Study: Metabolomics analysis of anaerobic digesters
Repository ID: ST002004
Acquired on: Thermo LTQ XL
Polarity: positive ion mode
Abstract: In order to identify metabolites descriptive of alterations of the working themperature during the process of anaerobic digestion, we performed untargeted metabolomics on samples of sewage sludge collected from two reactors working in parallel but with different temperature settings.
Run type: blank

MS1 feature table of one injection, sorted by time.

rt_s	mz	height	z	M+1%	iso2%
617	286.106	4.9e4	-	-	-
617	158.985	9.8e3	-	-	-
617	400.000	7.8e3	-	-	-
618	146.094	1.5e4	-	-	-
618	164.171	1.0e4	-	-	-
619	104.992	4.9e4	-	-	-
619	164.116	2.2e4	-	-	-
619	200.019	9.2e3	-	-	-
620	123.091	2.7e5	-	-	-
620	140.001	1.8e5	-	-	-
620	95.060	6.4e3	-	-	-
621	166.114	1.3e4	-	-	-
622	270.094	1.3e4	-	-	-
622	590.425	1.1e4	-	-	-
622	237.978	6.2e3	-	-	-
623	114.893	9.2e3	-	-	-
624	326.067	5.3e4	-	-	-
625	165.109	1.7e5	-	-	-
625	164.106	3.8e4	-	-	-
625	183.047	1.3e4	-	-	-
625	98.975	7.0e3	-	-	-
625	365.157	6.3e3	-	-	-
625	193.143	6.2e3	-	-	-
625	288.117	2.9e4	-	-	-
625	83.060	9.7e3	-	-	-
625	124.095	8.7e3	-	-	-
625	411.321	6.9e3	-	-	-
625	167.110	5.4e3	-	-	-
626	164.117	1.9e4	-	-	-
626	180.987	6.4e3	-	-	-
627	164.116	2.1e4	-	-	-
627	94.929	9.0e3	-	-	-
627	81.044	8.6e3	-	-	-
627	480.279	7.4e3	-	-	-
627	95.060	6.2e3	-	-	-
628	571.220	1.5e4	-	-	-
628	199.180	9.9e3	-	-	-
628	146.099	5.6e3	-	-	-
629	268.095	2.2e4	-	-	-
629	150.094	1.2e4	-	-	-
629	217.105	9.6e3	-	-	-
630	286.127	2.0e4	-	-	-
631	458.636	1.4e4	-	-	-
632	324.062	1.8e4	-	-	-
632	164.120	1.1e4	-	-	-
632	119.089	7.0e3	-	-	-
633	59.061	2.6e4	-	-	-
633	164.099	1.4e4	-	-	-
633	286.091	1.1e4	-	-	-
633	286.132	9.7e3	-	-	-
633	286.085	5.9e3	-	-	-
634	146.094	1.0e4	-	-	-
634	286.107	5.3e4	-	-	-
634	287.121	1.3e4	-	-	-
634	158.985	8.7e3	-	-	-
634	139.990	6.8e3	-	-	-
635	326.067	5.9e4	1	13	-
635	239.106	3.7e4	-	-	-
635	105.042	2.4e4	-	-	-
635	610.179	1.1e4	-	-	-
635	590.424	8.5e3	-	-	-
635	114.892	6.6e3	-	-	-
635	399.998	5.6e3	-	-	-
636	391.284	1.1e4	-	-	-
636	508.332	9.8e3	-	-	-
636	366.054	8.9e3	-	-	-
637	553.208	1.1e4	-	-	-
638	60.063	2.2e4	-	-	-
638	194.637	8.7e3	-	-	-
639	507.328	2.4e4	-	-	-
639	450.649	1.4e4	-	-	-
639	254.157	1.1e4	-	-	-
639	406.202	9.7e3	-	-	-
639	277.061	9.2e3	-	-	-
639	59.073	6.1e3	-	-	-
640	105.042	3.6e4	-	-	-
640	551.354	1.2e4	-	-	-
640	360.958	9.8e3	-	-	-
640	384.025	6.5e3	-	-	-
640	166.116	6.2e3	-	-	-
641	240.999	2.4e4	-	-	-
641	306.264	9.8e3	-	-	-
641	286.183	7.7e3	-	-	-
641	321.131	6.5e3	-	-	-
642	309.098	5.0e4	-	-	-
642	202.969	2.0e4	-	-	-
642	286.097	1.9e4	-	-	-
642	122.945	8.4e3	-	-	-
643	419.276	2.6e4	-	-	-
643	165.013	2.2e4	-	-	-
643	284.085	9.4e3	-	-	-
643	166.113	8.4e3	-	-	-
644	593.201	5.0e4	-	-	-
644	218.943	1.7e4	-	-	-
644	406.073	1.1e4	-	-	-
644	268.083	7.0e3	-	-	-
645	120.966	3.0e5	-	-	-
645	180.978	7.1e4	-	-	-
645	326.066	5.8e4	-	-	-
645	286.123	5.1e4	-	-	-
